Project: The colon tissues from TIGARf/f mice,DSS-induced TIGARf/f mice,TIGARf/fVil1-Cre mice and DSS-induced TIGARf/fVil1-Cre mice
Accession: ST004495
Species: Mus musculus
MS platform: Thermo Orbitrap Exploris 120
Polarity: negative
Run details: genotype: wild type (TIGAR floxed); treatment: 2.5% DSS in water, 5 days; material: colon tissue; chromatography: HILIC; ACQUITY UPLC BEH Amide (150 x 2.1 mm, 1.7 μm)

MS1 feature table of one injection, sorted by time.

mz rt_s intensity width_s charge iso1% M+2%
223.8395 279 2.3e5 3 - - -
245.8787 279 2.2e5 3 - - -
258.8191 279 2.2e5 3 - - -
247.8923 279 1.9e5 2 - - -
256.8220 279 1.7e5 3 - - -
101.0608 279 1.5e5 2 - - -
220.8453 279 1.5e5 2 - - -
177.9029 279 1.4e5 6 - - -
188.8611 279 1.3e5 3 - - -
190.8592 279 1.0e6 3 - - -
146.8635 279 5.5e5 3 - - -
265.8864 279 1.5e5 3 - - -
144.8664 279 8.0e5 4 - - -
192.8563 279 6.6e5 3 - - -
164.8358 279 1.7e5 4 - - -
253.8268 279 1.4e5 3 - - -
171.8851 280 4.0e5 3 - - -
214.7831 280 1.4e5 4 - - -
173.8821 280 1.4e5 3 - - -
217.8782 280 3.4e5 3 - - -
119.9470 280 6.1e5 5 - - -
123.9021 280 1.7e5 29 - - -
244.8971 280 2.2e5 3 - - -
130.9922 280 1.5e5 6 - - -
198.9037 280 1.4e5 3 - - -
216.7806 280 1.4e5 4 - - -
201.8478 281 4.2e5 4 - - -
119.0170 281 2.1e5 4 - - -
120.0316 281 3.7e5 3 - - -
190.0509 281 2.0e5 2 - - -
112.9857 282 9.9e5 2 - - -
524.2993 282 2.1e5 3 1 33 -
152.0023 283 4.2e5 3 1 5 6
227.0441 284 2.7e5 3 - - -
189.0669 284 6.0e5 2 1 13 36
89.0244 284 4.7e5 4 - - -
222.1347 284 3.9e5 2 1 10 -
213.0172 284 3.3e5 3 1 7 30
219.9775 284 2.9e5 23 - - -
129.0194 284 2.7e5 3 - - -
188.0829 284 2.6e5 2 - - -
211.9292 284 2.3e5 3 - - -
86.0247 284 2.1e5 3 - - -
177.0405 284 1.5e5 3 - - -
122.9758 284 1.4e5 5 - - -
238.9482 284 1.3e5 2 - - -
160.0074 284 6.1e5 3 - - -
299.0061 284 6.0e5 23 - - -
244.9850 284 4.8e5 2 - - -
116.9725 284 2.4e5 7 - - -
70.0298 284 2.2e5 3 - - -
99.0088 284 1.5e5 8 - - -
87.0087 284 4.5e5 5 - - -
255.0258 285 2.2e5 1 - - -
167.8372 286 2.8e5 6 - - -
155.8657 286 2.0e5 5 - - -
243.8993 286 1.6e5 4 - - -
169.8341 286 3.7e5 6 - - -
89.0244 287 4.4e5 10 - - -
120.0316 287 3.5e5 11 - - -
160.8420 287 2.9e5 5 - - -
87.0087 287 2.7e5 3 - - -
190.8592 287 2.2e5 6 - - -
136.8917 287 2.1e5 9 - - -
144.8664 287 2.0e5 5 - - -
192.8563 287 1.4e5 6 - - -
112.9857 287 8.7e5 2 - - -
134.8947 287 6.0e5 4 - - -
201.8478 287 3.1e5 12 - - -
153.8686 287 2.7e5 5 - - -
162.8390 287 2.3e5 7 - - -
195.8552 287 9.7e5 12 - - -
171.8345 287 6.8e5 12 - - -
165.8374 287 4.0e5 6 - - -
163.8403 287 4.0e5 6 - - -
176.8260 288 9.5e5 12 - - -
214.7831 288 1.6e5 9 - - -
175.8283 289 2.3e5 11 - - -
87.0087 289 2.5e5 1 - - -
216.7806 289 1.4e5 10 - - -
217.9605 290 1.4e5 24 - - -
121.9441 290 1.7e5 9 - - -
112.9856 291 9.0e5 4 - - -
170.8296 291 2.2e5 3 - - -
116.9286 292 3.3e5 3 - - -
202.0262 292 1.3e5 24 - - -
119.9470 293 5.2e5 10 - - -
119.0170 293 2.2e5 12 - - -
374.9917 293 2.5e5 24 - - -
87.0087 293 2.4e5 1 - - -
87.0087 295 2.6e5 6 - - -
189.0670 295 3.9e5 6 1 11 -
87.0451 295 3.9e5 2 - - -
116.9725 295 2.2e5 14 - - -
160.9353 295 1.3e5 16 - - -
116.9286 296 3.7e5 3 - - -
112.9856 297 1.0e6 4 - - -
242.0782 297 9.4e5 2 1 12 -
158.9391 297 5.3e5 18 - - -
120.0316 297 3.3e5 3 - - -
